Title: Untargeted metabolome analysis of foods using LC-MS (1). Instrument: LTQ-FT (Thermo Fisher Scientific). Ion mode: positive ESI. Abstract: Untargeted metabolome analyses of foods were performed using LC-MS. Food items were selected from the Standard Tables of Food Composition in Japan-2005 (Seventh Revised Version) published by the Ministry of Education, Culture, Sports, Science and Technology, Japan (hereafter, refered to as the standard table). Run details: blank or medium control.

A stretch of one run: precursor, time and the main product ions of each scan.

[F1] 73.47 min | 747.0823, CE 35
402.794 290
451.311 403
477.327 131
487.313 310
529.486 396
572.476 545
616.065 571
620.990 116
665.102 727
675.400 565
681.797 116
702.779 435
708.249 341
711.040 1000
717.298 459
728.235 303
731.535 552

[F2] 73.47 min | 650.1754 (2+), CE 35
244.898 13
352.056 17
397.948 300
420.421 14
524.078 1000
524.729 381
548.812 17
564.696 13
604.061 21
632.397 32
689.969 12
784.524 19

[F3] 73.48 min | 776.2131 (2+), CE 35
438.944 321
455.550 124
525.055 855
548.154 204
688.569 402
697.297 368
731.246 1000
733.120 452
741.686 121
1105.730 283
1316.725 348

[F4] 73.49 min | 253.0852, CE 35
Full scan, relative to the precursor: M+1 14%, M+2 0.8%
107.099 28
128.908 147
151.001 1000
151.810 50
164.970 16
175.100 27
183.017 17
185.036 70
194.941 32
196.954 109
198.025 25
209.248 12
211.129 17
225.109 229
235.261 25
238.149 271
239.190 69
251.115 35

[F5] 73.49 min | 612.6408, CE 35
257.133 68
317.187 112
325.074 60
330.881 350
356.752 105
359.214 108
360.265 60
361.118 240
378.176 113
390.058 342
461.010 103
510.097 52
545.113 123
568.847 138
571.303 194
576.417 149
594.257 1000
595.096 184

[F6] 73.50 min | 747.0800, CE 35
310.061 662
409.202 188
500.326 373
516.812 154
557.361 325
608.134 242
618.708 638
651.376 551
690.769 280
693.412 521
700.138 945
709.451 123
739.408 1000

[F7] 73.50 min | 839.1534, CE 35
278.015 53
533.166 334
570.423 334
651.508 385
658.650 205
707.923 166
740.188 367
747.718 120
771.409 350
779.057 59
808.405 405
821.309 713
826.141 1000

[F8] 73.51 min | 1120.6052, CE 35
885.956 577
890.448 1000

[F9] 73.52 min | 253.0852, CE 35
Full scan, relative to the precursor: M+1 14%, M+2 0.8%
129.104 116
129.896 24
131.865 11
151.044 1000
151.984 44
157.082 18
166.986 81
178.989 43
180.965 21
185.008 36
197.158 33
225.133 56
226.093 34
238.122 210
239.104 34

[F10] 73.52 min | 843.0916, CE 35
364.788 78
443.269 207
548.039 245
589.779 1000
591.070 230
683.213 31
746.644 54
789.267 126
798.472 330
816.024 210
825.452 200

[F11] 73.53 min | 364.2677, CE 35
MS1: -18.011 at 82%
112.957 134
160.944 53
209.195 77
219.125 192
230.063 87
254.297 63
263.908 55
277.158 223
293.352 120
295.327 112
298.348 263
321.045 88
322.867 225
323.944 114
328.751 281
346.237 1000
347.154 281
355.172 103

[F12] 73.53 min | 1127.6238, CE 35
746.441 401
1052.700 746
1085.080 1000

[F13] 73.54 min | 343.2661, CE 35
307.266 44
325.259 1000

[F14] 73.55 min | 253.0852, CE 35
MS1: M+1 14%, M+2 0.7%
102.941 21
122.986 10
128.974 114
150.962 1000
152.050 43
153.894 24
166.881 14
167.949 25
178.991 22
185.133 57
190.049 20
197.056 53
211.132 41
223.087 33
225.204 69
238.020 302
239.161 25
248.722 12

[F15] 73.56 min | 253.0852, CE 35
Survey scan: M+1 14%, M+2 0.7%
122.946 69
129.048 101
130.057 98
150.938 1000
151.881 302
167.186 70
179.084 48
180.228 41
198.071 67
225.068 51
226.216 75
238.064 213
239.120 111

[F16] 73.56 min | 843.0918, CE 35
533.646 543
547.133 386
562.892 1000
726.613 303
730.962 254
804.148 442
825.842 283

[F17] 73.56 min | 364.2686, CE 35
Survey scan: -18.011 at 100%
112.993 115
123.083 207
135.063 163
149.136 135
151.149 142
153.067 120
160.952 200
217.254 129
260.089 113
276.081 112
280.069 117
318.227 116
319.865 166
323.046 363
340.660 145
345.260 140
346.098 1000
347.176 290

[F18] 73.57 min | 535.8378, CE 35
199.907 273
233.931 271
283.020 284
306.190 140
320.349 187
345.232 273
351.291 142
377.706 969
410.196 244
424.293 140
476.274 323
488.404 139
493.014 534
500.289 511
506.716 202
515.150 566
517.211 1000
518.111 433

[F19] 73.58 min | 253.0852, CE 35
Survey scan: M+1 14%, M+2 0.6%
128.998 57
150.955 1000
151.976 191
197.132 67
225.150 66
238.135 149
239.234 69

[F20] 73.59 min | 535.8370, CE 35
300.688 203
309.911 167
331.039 111
367.320 143
374.146 506
422.248 171
424.153 1000
431.450 366
437.384 317
439.851 138
470.827 320
474.300 202
499.053 115
503.142 147
506.867 215
511.029 333
517.498 639
518.969 177

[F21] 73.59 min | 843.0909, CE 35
590.400 1000
686.427 975
792.118 882

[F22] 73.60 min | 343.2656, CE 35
294.186 17
307.332 38
311.703 20
325.217 1000

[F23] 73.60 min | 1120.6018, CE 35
1026.370 639
1069.993 170
1094.545 1000
1102.362 438

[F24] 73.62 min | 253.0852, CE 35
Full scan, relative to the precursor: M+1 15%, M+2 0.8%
129.051 59
150.981 1000
151.863 172
167.036 44
197.125 71
225.223 166
226.046 76
238.243 204
239.191 71
251.179 47

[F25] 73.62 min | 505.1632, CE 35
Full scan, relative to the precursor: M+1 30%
218.249 16
253.226 1000
279.308 26
317.147 19
347.084 26
359.684 28
455.357 44
458.763 14
469.868 31
487.538 146

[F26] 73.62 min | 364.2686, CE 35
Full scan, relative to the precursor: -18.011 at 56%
138.858 74
148.987 125
154.964 116
159.026 143
162.986 90
173.013 62
197.157 124
211.149 94
277.223 178
295.298 122
319.867 79
322.786 110
328.678 378
329.782 65
336.324 61
346.128 1000
347.151 386
354.877 107

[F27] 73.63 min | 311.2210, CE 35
166.848 14
170.961 10
181.068 22
195.160 22
208.803 17
223.020 11
225.100 16
237.210 12
239.275 20
247.231 14
251.143 22
253.249 65
269.256 30
270.022 17
271.085 22
275.007 92
293.254 1000
294.028 14

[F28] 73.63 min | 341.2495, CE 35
109.061 18
121.090 17
123.065 15
134.965 18
157.121 16
161.179 20
172.919 15
187.231 13
197.040 14
211.126 24
231.218 13
245.209 22
247.113 55
268.814 16
299.223 37
303.207 13
305.322 26
323.242 1000

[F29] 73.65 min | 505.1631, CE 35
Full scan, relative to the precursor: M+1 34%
150.058 29
253.190 1000
265.061 23
279.078 63
281.311 44
287.298 15
316.217 19
322.169 12
369.831 26
387.061 74
414.896 39
426.991 12
469.450 51
476.400 35
477.544 12
479.971 19
486.046 40
487.393 15

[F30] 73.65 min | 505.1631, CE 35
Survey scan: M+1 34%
223.002 50
253.072 848
254.102 1000
257.025 222
263.001 105
275.888 89
333.253 88
352.159 96
403.299 105
404.137 84
442.937 183
459.951 208
474.483 94
475.172 185
487.190 267
488.049 626
488.734 80
496.662 105

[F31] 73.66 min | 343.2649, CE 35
293.963 19
307.297 45
325.351 1000
334.399 18

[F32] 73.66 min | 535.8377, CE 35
255.086 233
285.224 252
338.135 209
366.211 177
370.444 547
379.057 305
434.303 161
444.157 197
465.801 817
471.336 133
475.409 144
489.177 378
494.193 641
500.274 173
517.278 1000
518.179 512
520.361 641
532.626 373

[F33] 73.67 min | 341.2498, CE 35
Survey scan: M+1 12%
142.910 14
174.932 16
205.072 15
210.963 28
217.240 10
245.138 22
247.307 45
261.297 11
271.033 13
281.280 11
295.248 19
303.021 12
305.367 37
323.250 1000
323.921 11

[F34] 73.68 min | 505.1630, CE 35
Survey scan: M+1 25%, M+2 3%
153.066 40
227.913 25
253.137 1000
282.987 21
293.133 27
305.156 48
309.173 31
421.845 24
427.442 61
450.913 58
452.809 43
456.492 32
463.896 46
470.328 77
473.173 25
486.867 232
487.528 35
488.425 35

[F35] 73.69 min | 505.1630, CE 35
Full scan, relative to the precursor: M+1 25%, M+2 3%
253.312 190
254.213 248
291.038 282
308.061 439
322.758 791
381.728 161
417.397 633
427.302 209
470.226 275
471.173 167
475.282 1000

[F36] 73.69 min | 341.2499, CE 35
121.073 10
135.048 16
147.049 19
156.969 10
159.000 10
188.988 15
211.112 26
247.261 32
295.214 17
300.083 10
305.222 15
323.325 1000
328.104 13
332.168 44

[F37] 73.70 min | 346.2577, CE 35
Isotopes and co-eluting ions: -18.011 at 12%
140.888 148
183.089 139
197.141 102
205.137 85
213.229 101
217.056 59
223.271 115
254.866 117
257.204 54
275.191 398
293.276 609
297.094 89
304.922 92
310.266 441
325.305 78
326.154 52
328.014 1000
329.030 365

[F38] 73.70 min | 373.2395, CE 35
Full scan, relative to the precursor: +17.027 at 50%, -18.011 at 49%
121.889 48
133.108 38
155.056 34
186.966 35
189.137 69
201.805 34
203.038 63
225.230 55
228.983 97
253.053 86
279.015 113
281.115 48
289.199 45
301.362 41
327.364 249
329.158 68
355.313 1000
357.338 49

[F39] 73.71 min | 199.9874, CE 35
86.991 20
99.111 12
158.933 1000

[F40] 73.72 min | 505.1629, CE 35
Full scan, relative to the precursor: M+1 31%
178.991 74
253.189 1000
254.191 333
263.325 110
316.363 253
432.809 87
433.826 99
445.455 131
460.274 128
461.255 115
461.983 130
464.251 105
468.105 96
471.061 94
487.665 93
488.436 194
496.819 176
498.889 92

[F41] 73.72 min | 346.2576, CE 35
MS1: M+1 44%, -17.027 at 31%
160.954 101
181.022 74
183.081 83
211.020 72
221.115 70
235.213 110
249.223 199
251.222 273
275.269 310
279.040 123
286.290 97
290.075 96
293.320 1000
297.187 350
310.942 423
318.736 80
329.373 197
336.666 83

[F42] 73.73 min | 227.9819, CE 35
147.123 19
169.109 21
170.016 33
183.170 45
186.906 1000
193.046 56
199.093 20
207.044 11
211.211 18
214.984 12

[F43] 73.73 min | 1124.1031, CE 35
609.214 791
1084.383 933
1086.742 1000

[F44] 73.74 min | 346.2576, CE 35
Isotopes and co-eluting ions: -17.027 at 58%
164.992 149
168.895 126
172.933 83
211.132 187
213.087 126
216.987 124
233.170 102
235.145 102
241.175 85
255.086 99
275.237 596
279.300 181
293.222 1000
296.697 220
310.954 198
314.987 165
328.122 791
329.030 543

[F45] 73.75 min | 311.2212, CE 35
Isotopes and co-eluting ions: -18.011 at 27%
139.018 22
153.108 15
175.098 10
180.869 20
185.172 13
211.022 25
215.269 12
225.213 30
237.210 15
238.846 19
253.197 71
256.922 15
268.976 16
269.709 17
275.198 139
283.179 17
293.186 1000

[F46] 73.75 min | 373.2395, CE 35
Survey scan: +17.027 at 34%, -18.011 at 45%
136.975 20
142.885 49
160.825 18
187.084 40
197.226 21
200.906 20
281.189 166
285.209 48
287.225 61
297.227 19
327.062 87
327.854 20
331.902 36
337.282 126
341.974 17
355.219 1000
355.937 43
363.886 26

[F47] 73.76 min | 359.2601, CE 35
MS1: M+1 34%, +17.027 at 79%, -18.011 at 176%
133.053 34
173.156 19
180.942 29
221.277 17
229.140 15
233.120 31
245.232 19
247.236 57
251.207 338
265.113 17
296.267 29
310.042 43
315.371 25
316.859 20
323.321 97
339.378 22
341.286 1000
342.397 22

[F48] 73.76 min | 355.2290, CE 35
122.890 14
156.819 13
207.152 20
217.242 11
221.208 29
230.190 12
243.216 39
261.223 45
266.938 21
285.073 14
295.058 16
307.208 19
311.790 15
313.831 454
318.224 11
319.301 21
331.810 77
337.243 1000

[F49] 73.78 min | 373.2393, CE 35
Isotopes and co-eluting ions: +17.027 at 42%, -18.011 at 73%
121.064 25
153.186 26
257.304 34
265.222 74
273.029 64
279.232 237
281.232 112
284.995 23
324.397 31
327.329 67
328.115 48
331.763 28
337.177 158
342.307 25
345.214 60
352.384 41
355.182 1000
364.258 94

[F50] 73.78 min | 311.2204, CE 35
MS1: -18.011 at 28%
177.003 16
185.052 23
197.082 26
209.246 29
211.151 37
235.123 34
237.126 31
239.008 26
247.107 25
251.037 22
253.117 56
257.031 20
265.123 29
267.161 18
269.183 24
275.219 124
283.089 14
293.177 1000

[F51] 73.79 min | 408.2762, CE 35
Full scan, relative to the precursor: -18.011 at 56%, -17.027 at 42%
167.067 57
183.177 80
213.214 52
239.222 83
243.051 92
269.124 35
281.025 198
319.232 115
323.113 72
345.980 117
356.703 75
359.083 236
362.382 85
367.400 36
373.205 46
390.327 1000
391.372 272
399.369 51

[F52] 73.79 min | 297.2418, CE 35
138.995 20
183.143 45
196.925 58
209.253 20
210.998 47
213.212 20
219.275 42
221.270 31
225.188 38
227.115 20
229.268 26
235.227 19
239.085 97
253.278 29
255.217 32
261.208 77
265.189 90
279.193 1000

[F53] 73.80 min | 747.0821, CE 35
300.200 100
414.867 339
439.474 203
447.121 469
455.477 204
478.767 203
493.312 106
558.428 166
592.779 711
671.526 114
673.693 914
690.595 540
697.348 183
709.307 726
711.113 1000
724.590 858
728.445 415
730.478 457

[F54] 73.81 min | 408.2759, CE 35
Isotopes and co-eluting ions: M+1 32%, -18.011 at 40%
189.002 58
196.971 62
217.966 65
231.133 73
265.201 123
269.085 58
279.235 88
296.221 44
323.266 204
333.348 45
341.339 49
345.273 51
359.249 242
367.018 263
372.144 119
372.955 144
390.384 1000
391.250 237

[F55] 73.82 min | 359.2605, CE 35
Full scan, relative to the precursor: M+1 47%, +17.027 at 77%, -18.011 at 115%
132.939 13
135.091 13
183.174 23
186.887 13
191.099 12
194.793 14
227.268 17
231.258 14
247.246 31
251.247 134
265.187 79
310.282 26
313.171 34
315.087 14
323.385 111
326.391 19
328.201 26
341.236 1000

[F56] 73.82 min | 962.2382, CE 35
347.326 1000
533.387 155
558.065 445
943.475 438

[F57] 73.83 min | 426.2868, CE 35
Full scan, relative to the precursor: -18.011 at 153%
137.165 157
183.154 125
249.295 154
281.203 93
285.901 135
357.038 113
377.268 126
380.087 94
383.687 140
384.990 82
390.465 184
393.838 86
394.705 276
407.389 319
408.240 1000
409.143 309
416.805 132
417.835 495

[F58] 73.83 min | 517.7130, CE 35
232.114 205
252.018 432
328.029 355
331.203 155
356.139 457
385.296 143
397.452 160
410.809 194
450.391 170
458.806 140
465.404 137
481.203 145
483.398 157
487.891 212
494.145 166
499.227 1000
499.906 221
509.331 141

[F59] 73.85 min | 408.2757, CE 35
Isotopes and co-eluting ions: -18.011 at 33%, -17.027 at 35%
143.021 55
283.329 66
290.925 112
305.118 112
313.291 53
322.295 69
323.397 67
337.350 205
341.268 113
344.159 60
355.186 152
359.218 195
366.965 48
371.366 51
372.762 98
384.658 82
390.429 1000
391.392 270

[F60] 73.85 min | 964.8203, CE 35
263.272 97
618.418 335
710.222 104
770.435 982
784.346 290
796.426 195
806.507 152
927.638 251
947.789 605
960.912 1000
